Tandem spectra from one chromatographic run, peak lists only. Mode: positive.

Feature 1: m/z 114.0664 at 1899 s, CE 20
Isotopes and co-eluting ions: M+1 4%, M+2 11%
strong (>30%): 70.0650 114.0660

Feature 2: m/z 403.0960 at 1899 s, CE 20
strong (>30%): 403.0954 385.0828

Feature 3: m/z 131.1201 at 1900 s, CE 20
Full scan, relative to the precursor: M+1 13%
strong (>30%): 86.0966
medium (5-30%): 131.1165 89.0708

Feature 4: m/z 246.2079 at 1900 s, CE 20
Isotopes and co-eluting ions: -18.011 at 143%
strong (>30%): 246.2056

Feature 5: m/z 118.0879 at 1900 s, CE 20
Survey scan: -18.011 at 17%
strong (>30%): 72.0808

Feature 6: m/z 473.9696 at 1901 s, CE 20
strong (>30%): 464.9601

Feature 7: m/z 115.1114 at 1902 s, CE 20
strong (>30%): 72.0812 70.0655

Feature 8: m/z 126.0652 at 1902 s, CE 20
strong (>30%): 125.0703

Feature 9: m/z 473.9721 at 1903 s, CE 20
strong (>30%): 464.9561

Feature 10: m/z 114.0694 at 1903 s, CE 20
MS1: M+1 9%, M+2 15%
strong (>30%): 70.0650 114.0661

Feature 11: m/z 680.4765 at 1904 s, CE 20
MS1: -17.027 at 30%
strong (>30%): 663.4534 664.4615
medium (5-30%): 607.3948 665.4658

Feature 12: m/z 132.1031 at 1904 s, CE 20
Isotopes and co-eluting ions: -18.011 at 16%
strong (>30%): 86.0964

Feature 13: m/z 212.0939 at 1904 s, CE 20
strong (>30%): 212.0926

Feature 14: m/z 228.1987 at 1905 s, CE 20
strong (>30%): 95.0855 81.0705 109.1020 83.0857 67.0541
medium (5-30%): 175.1466

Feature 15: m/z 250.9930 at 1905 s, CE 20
strong (>30%): 223.9758 241.9859 196.9651

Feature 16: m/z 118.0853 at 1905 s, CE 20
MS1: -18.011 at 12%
strong (>30%): 72.0811

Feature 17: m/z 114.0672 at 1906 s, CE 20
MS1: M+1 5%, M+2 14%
strong (>30%): 114.0668 70.0656

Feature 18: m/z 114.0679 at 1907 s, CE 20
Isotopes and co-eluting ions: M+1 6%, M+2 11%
strong (>30%): 114.0668 70.0651

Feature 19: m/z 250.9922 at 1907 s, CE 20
strong (>30%): 223.9757 241.9879 196.9648

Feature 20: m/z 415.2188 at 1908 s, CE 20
strong (>30%): 119.0861

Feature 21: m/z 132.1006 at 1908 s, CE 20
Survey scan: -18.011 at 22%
strong (>30%): 86.0964

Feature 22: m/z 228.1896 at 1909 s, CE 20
strong (>30%): 95.0860 67.0540 109.1017 81.0702

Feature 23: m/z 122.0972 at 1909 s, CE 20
strong (>30%): 122.0962

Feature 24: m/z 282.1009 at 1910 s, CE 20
strong (>30%): 282.1018

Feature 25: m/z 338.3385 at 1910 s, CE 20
strong (>30%): 338.3404 90.0552

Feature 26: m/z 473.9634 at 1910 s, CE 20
strong (>30%): 473.9607 464.9600

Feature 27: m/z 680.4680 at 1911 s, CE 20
strong (>30%): 663.4529 664.4601
medium (5-30%): 607.3955 608.3994 665.4597

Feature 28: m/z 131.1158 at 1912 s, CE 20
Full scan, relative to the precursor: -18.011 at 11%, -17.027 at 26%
strong (>30%): 86.0968

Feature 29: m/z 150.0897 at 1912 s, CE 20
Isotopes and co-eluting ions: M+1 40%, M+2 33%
strong (>30%): 150.0915

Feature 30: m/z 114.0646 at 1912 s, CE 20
strong (>30%): 114.0673 70.0653

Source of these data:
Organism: Homo sapiens
Instrument: Bruker Impact II QqTOF
Study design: Serum metabolomics of adults with NAFLD-related cirrhosis, grouped as compensated or decompensated at baseline. The study asks whether serum metabolic signatures support gut microbial signatures of hepatic decompensation.
Run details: method: HILIC; SeQuant ZIC-pHILIC Column; Bruker Impact II QqTOF; material: serum; clinical group: decompensated NAFLD-related cirrhosis; chromatography: HILIC; SeQuant ZIC-pHILIC Column
Study: Cirrhosis-related metabolomics study
